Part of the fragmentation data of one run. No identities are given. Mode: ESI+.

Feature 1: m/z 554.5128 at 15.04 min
-----
60.0445[59]
102.0550[18]
184.0735[24]
242.2474[19]
262.2527[12]
280.2631[74]
298.2739[94]
316.2844[33]
536.5035[23]
554.5205[100]
-----

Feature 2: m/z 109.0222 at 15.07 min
-----
67.0543[5]
74.9976[4]
77.0009[6]
86.0063[100]
95.0116[35]
-----

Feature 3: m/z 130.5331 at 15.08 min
-----
77.9986[5]
87.0039[100]
96.0092[30]
113.9635[22]
-----

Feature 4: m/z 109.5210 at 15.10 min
-----
77.9984[5]
87.0039[100]
96.0092[28]
-----

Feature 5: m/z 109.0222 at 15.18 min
-----
74.9976[4]
77.0009[6]
84.0029[4]
86.0062[100]
95.0115[28]
-----

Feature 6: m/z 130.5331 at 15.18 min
-----
77.9984[4]
87.0039[100]
96.0092[29]
113.9635[24]
-----

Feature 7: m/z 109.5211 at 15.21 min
-----
86.0063[4]
87.0039[100]
96.0092[30]
-----

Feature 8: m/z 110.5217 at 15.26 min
-----
87.0039[86]
88.0041[66]
96.0092[26]
97.0094[100]
106.0147[13]
-----

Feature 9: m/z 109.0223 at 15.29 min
-----
74.9975[6]
77.0009[7]
86.0062[100]
95.0115[20]
-----

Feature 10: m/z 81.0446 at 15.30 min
-----
54.0341[100]
79.0541[28]
81.0454[60]
-----

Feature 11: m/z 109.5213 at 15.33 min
-----
77.9985[5]
86.0063[4]
87.0039[100]
96.0092[22]
-----

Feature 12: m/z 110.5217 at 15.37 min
-----
87.0039[95]
88.0041[72]
96.0092[25]
97.0094[100]
106.0147[13]
-----

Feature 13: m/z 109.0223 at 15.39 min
-----
74.9976[4]
77.0009[5]
84.0029[5]
86.0063[100]
95.0116[21]
-----

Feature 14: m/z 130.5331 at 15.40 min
-----
77.9985[4]
87.0040[100]
96.0092[29]
113.9636[25]
-----

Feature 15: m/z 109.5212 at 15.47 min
-----
77.9984[4]
86.0062[4]
87.0039[100]
96.0092[29]
-----

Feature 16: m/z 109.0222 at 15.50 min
-----
74.9975[5]
84.0028[4]
86.0062[100]
95.0115[34]
107.0298[4]
-----

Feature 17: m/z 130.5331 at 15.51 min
-----
77.9985[5]
87.0039[100]
96.0092[22]
113.9636[22]
-----

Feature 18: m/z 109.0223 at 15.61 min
-----
67.0543[4]
74.9976[5]
86.0062[100]
95.0115[29]
-----

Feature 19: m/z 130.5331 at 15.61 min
-----
77.9985[5]
87.0039[100]
96.0092[22]
113.9635[22]
-----

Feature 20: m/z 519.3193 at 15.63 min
-----
104.1066[3]
148.0129[35]
153.0536[9]
184.0731[77]
419.3519[16]
483.3451[17]
519.3194[100]
-----

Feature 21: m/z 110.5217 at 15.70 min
-----
72.9371[5]
87.0039[100]
88.0041[67]
96.0092[29]
97.0094[100]
106.0147[13]
-----

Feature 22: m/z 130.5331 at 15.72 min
-----
77.9985[5]
87.0040[100]
96.0092[22]
113.9636[21]
-----

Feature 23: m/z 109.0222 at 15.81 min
-----
74.9974[7]
84.0028[4]
86.0062[100]
95.0116[25]
107.0296[5]
-----

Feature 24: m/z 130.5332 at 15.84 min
-----
77.9986[5]
87.0039[100]
96.0092[24]
113.9636[22]
-----

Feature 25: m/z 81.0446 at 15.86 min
-----
54.0341[100]
79.0542[14]
81.0450[54]
-----

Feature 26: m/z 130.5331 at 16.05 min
-----
77.9984[4]
87.0039[100]
96.0092[29]
108.0274[5]
113.9635[24]
-----

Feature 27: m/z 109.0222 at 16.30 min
-----
67.0543[7]
74.9976[7]
81.0697[4]
84.0032[4]
86.0062[100]
88.9521[5]
95.0115[24]
-----

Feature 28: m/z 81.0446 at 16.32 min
-----
53.0389[26]
54.0340[91]
58.0458[21]
79.0540[100]
-----

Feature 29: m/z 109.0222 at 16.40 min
-----
67.0543[5]
77.0010[4]
86.0062[100]
95.0116[24]
107.0296[6]
-----

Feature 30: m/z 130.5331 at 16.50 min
-----
77.9985[5]
87.0039[100]
96.0092[22]
113.9635[22]
-----

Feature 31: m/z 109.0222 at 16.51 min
-----
74.9977[5]
86.0062[100]
95.0115[25]
-----

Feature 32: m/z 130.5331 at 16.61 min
-----
77.9986[6]
87.0039[100]
96.0091[25]
113.9635[24]
-----

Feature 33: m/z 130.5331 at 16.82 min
-----
77.9985[4]
87.0039[100]
96.0092[31]
113.9635[22]
-----

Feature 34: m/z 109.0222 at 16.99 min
-----
86.0063[100]
95.0116[26]
-----

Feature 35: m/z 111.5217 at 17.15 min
-----
88.0041[81]
89.0018[71]
97.0094[100]
98.0071[74]
106.0146[10]
107.0123[8]
109.0276[5]
-----

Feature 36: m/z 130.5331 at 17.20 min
-----
77.9986[6]
87.0039[100]
96.0092[25]
113.9635[22]
-----

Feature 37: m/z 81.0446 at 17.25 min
-----
54.0342[100]
79.0541[7]
81.0448[50]
-----

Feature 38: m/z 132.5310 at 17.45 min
-----
88.0041[9]
89.0018[75]
97.0094[10]
98.0071[100]
101.0109[4]
107.0125[10]
110.0255[8]
117.9594[19]
-----

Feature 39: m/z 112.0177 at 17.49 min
-----
88.0040[7]
89.0018[91]
97.0096[9]
98.0071[100]
107.0124[15]
110.0253[6]
-----

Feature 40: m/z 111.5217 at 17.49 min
-----
78.9987[4]
88.0042[80]
89.0018[70]
97.0095[100]
98.0071[75]
106.0146[10]
107.0125[9]
109.0276[6]
-----

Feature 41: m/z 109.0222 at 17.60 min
-----
74.9978[5]
84.0029[4]
86.0063[100]
88.9524[5]
95.0117[22]
107.0302[5]
-----

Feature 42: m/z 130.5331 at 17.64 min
-----
77.9988[4]
87.0039[100]
96.0093[22]
113.9636[24]
-----

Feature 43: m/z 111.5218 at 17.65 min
-----
88.0041[88]
89.0018[65]
97.0095[100]
98.0071[76]
106.0147[11]
107.0124[7]
109.0279[6]
-----

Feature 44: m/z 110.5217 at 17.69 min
-----
87.0040[100]
88.0041[71]
96.0092[23]
97.0094[74]
106.0148[10]
-----

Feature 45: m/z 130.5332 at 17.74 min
-----
77.9986[5]
87.0040[100]
96.0093[21]
113.9636[22]
-----

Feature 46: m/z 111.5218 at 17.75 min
-----
88.0041[66]
89.0018[56]
97.0095[100]
98.0071[83]
106.0148[15]
107.0124[10]
109.0275[7]
-----

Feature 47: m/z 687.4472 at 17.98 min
-----
613.4776[7]
615.4949[100]
651.4722[10]
687.4473[23]
-----

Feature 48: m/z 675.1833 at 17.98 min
-----
142.9384[27]
439.1516[10]
555.2352[100]
675.1845[11]
-----

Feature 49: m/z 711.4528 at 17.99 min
-----
79.0505[5]
164.9203[12]
284.8692[6]
399.1895[9]
455.2180[6]
629.4743[20]
631.4891[12]
665.1727[6]
675.4871[14]
711.4542[100]
-----

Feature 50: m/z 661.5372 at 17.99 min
-----
142.9384[19]
144.9344[4]
164.9202[10]
262.8879[5]
539.2405[16]
541.2457[41]
542.2452[4]
587.4634[39]
589.4655[5]
661.5361[100]
-----

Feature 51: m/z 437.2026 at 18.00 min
-----
90.9765[100]
142.9384[32]
164.9203[51]
284.8692[4]
349.0867[9]
437.2024[96]
-----

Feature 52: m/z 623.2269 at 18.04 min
-----
104.1068[5]
142.9384[100]
184.0729[7]
265.0077[5]
283.0180[16]
341.3032[11]
443.2527[16]
525.2593[38]
-----

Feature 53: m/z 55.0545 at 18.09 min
-----
53.0025[16]
53.0389[38]
55.0545[100]
-----

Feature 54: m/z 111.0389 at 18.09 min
-----
87.0039[22]
88.0041[74]
96.0091[5]
97.0094[100]
106.0147[14]
109.0276[4]
-----

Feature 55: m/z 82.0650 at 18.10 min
-----
56.9650[100]
58.9981[5]
71.0291[34]
77.0084[6]
80.0343[16]
82.0650[6]
-----

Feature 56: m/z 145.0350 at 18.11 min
-----
62.9292[12]
97.0075[6]
99.0439[9]
121.9660[80]
122.0191[100]
-----

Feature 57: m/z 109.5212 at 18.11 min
-----
77.9985[4]
87.0040[100]
96.0092[28]
-----

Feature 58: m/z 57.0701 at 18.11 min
-----
53.0025[100]
-----

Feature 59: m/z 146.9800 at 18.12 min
-----
122.0191[4]
123.9643[32]
124.0148[100]
128.9505[7]
142.0254[18]
-----

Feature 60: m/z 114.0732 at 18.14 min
-----
72.9370[100]
90.9476[37]
108.9581[5]
-----

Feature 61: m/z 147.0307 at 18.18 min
-----
123.9643[27]
124.0148[100]
128.9506[12]
142.0254[18]
147.0308[7]
-----

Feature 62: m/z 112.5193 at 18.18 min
-----
70.9418[100]
70.9579[31]
71.9293[46]
71.9402[87]
88.9522[65]
88.9683[16]
89.0018[49]
89.9507[17]
98.0071[65]
106.9629[15]
-----

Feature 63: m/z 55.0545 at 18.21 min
-----
51.0232[2]
53.0025[18]
53.0389[33]
55.0545[100]
-----

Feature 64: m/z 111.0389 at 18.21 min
-----
87.0040[20]
88.0041[83]
96.0094[6]
97.0095[100]
106.0147[10]
109.0275[5]
-----

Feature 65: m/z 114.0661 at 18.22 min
-----
72.9371[100]
90.9476[36]
108.9582[5]
-----

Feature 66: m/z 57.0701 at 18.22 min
-----
53.0025[100]
-----

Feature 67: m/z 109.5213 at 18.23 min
-----
86.0063[4]
87.0040[100]
96.0092[27]
-----

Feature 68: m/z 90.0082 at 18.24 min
-----
55.9346[8]
56.9650[29]
71.9293[7]
72.0808[16]
72.9371[30]
87.0039[100]
88.0041[11]
-----

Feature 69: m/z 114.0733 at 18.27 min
-----
72.9371[100]
90.9476[38]
108.9582[5]
-----

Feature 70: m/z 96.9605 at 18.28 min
-----
55.0545[4]
55.9346[100]
69.0335[7]
85.0069[7]
86.0063[24]
95.0116[5]
-----

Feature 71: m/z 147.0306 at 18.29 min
-----
64.9274[4]
122.0190[4]
123.9643[29]
124.0148[100]
128.9506[18]
142.0254[18]
147.0310[6]
-----

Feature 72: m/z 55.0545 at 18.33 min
-----
53.0025[17]
53.0389[34]
55.0545[100]
-----

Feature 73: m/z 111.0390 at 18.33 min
-----
87.0039[15]
88.0041[89]
96.0093[6]
97.0095[100]
106.0147[9]
109.0275[5]
-----

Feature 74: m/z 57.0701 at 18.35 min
-----
53.0025[100]
-----

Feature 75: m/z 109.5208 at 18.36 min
-----
87.0039[100]
96.0091[26]
-----

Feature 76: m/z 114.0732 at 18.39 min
-----
72.9371[100]
90.9476[38]
108.9581[6]
-----

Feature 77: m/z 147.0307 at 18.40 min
-----
55.9347[5]
64.9274[4]
88.9683[5]
122.0193[4]
123.9643[32]
124.0148[100]
128.9506[24]
142.0254[15]
147.0309[5]
-----

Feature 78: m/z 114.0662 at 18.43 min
-----
72.9371[100]
90.9476[41]
108.9582[6]
-----

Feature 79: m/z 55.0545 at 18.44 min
-----
53.0025[15]
53.0389[38]
55.0545[100]
-----

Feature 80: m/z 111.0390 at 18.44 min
-----
69.9339[4]
87.0040[13]
88.0041[92]
97.0094[100]
106.0145[10]
109.0275[6]
-----

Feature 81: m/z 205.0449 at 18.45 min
-----
113.9636[56]
131.9738[23]
139.9822[38]
140.9812[29]
149.0230[31]
154.9897[8]
156.9972[10]
165.9975[17]
180.0132[100]
182.0289[16]
-----

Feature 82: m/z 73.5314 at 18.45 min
-----
55.0545[100]
56.0578[6]
59.5213[8]
68.5265[4]
71.0291[5]
-----

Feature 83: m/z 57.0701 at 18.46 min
-----
53.0025[100]
-----

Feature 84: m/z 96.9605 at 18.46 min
-----
55.9347[100]
69.0335[6]
85.0069[6]
86.0063[24]
-----

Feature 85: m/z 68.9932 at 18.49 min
-----
53.0026[100]
55.9345[42]
58.4564[25]
-----

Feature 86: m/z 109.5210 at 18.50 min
-----
77.9986[5]
86.0063[6]
87.0040[100]
96.0092[34]
-----

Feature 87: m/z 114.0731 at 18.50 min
-----
72.9371[100]
90.9476[40]
108.9582[6]
-----

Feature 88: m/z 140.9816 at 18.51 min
-----
67.9349[67]
100.0242[57]
115.9699[24]
116.9657[20]
116.9729[42]
117.9660[100]
117.9752[18]
118.0348[30]
126.9721[39]
140.9817[77]
-----

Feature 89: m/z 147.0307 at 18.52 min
-----
55.9347[6]
64.9273[5]
88.9683[6]
123.9643[35]
124.0148[100]
128.9506[31]
142.0253[15]
147.0308[5]
-----

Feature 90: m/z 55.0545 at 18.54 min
-----
51.0233[2]
53.0025[19]
53.0389[36]
55.0545[100]
-----

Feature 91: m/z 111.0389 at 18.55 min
-----
87.0039[11]
88.0041[68]
97.0094[100]
106.0147[14]
109.0280[6]
-----

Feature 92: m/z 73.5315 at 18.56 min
-----
55.0545[100]
56.0579[6]
71.0290[4]
-----

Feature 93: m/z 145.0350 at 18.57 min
-----
62.9292[5]
97.0075[6]
99.0439[11]
121.9660[34]
122.0191[100]
-----

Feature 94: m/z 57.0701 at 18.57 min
-----
53.0025[100]
-----

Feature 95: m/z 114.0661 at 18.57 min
-----
72.9371[100]
90.9476[43]
108.9581[6]
-----

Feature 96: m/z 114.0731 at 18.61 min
-----
72.9371[100]
90.9476[43]
108.9582[7]
-----

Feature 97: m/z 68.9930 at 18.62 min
-----
50.9978[27]
53.0025[100]
53.6551[27]
55.9348[34]
68.9970[35]
-----

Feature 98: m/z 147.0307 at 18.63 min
-----
55.9347[9]
64.9274[4]
88.9683[8]
122.0192[5]
123.9643[38]
124.0148[100]
128.9506[47]
142.0253[18]
147.0308[6]
-----

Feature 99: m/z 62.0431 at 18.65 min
-----
52.5680[3]
52.6441[3]
58.9977[3]
59.5213[9]
62.0432[100]
-----

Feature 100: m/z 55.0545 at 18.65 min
-----
53.0025[16]
53.0389[36]
55.0545[100]
-----

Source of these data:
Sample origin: Homo sapiens
Material: meconium
Method: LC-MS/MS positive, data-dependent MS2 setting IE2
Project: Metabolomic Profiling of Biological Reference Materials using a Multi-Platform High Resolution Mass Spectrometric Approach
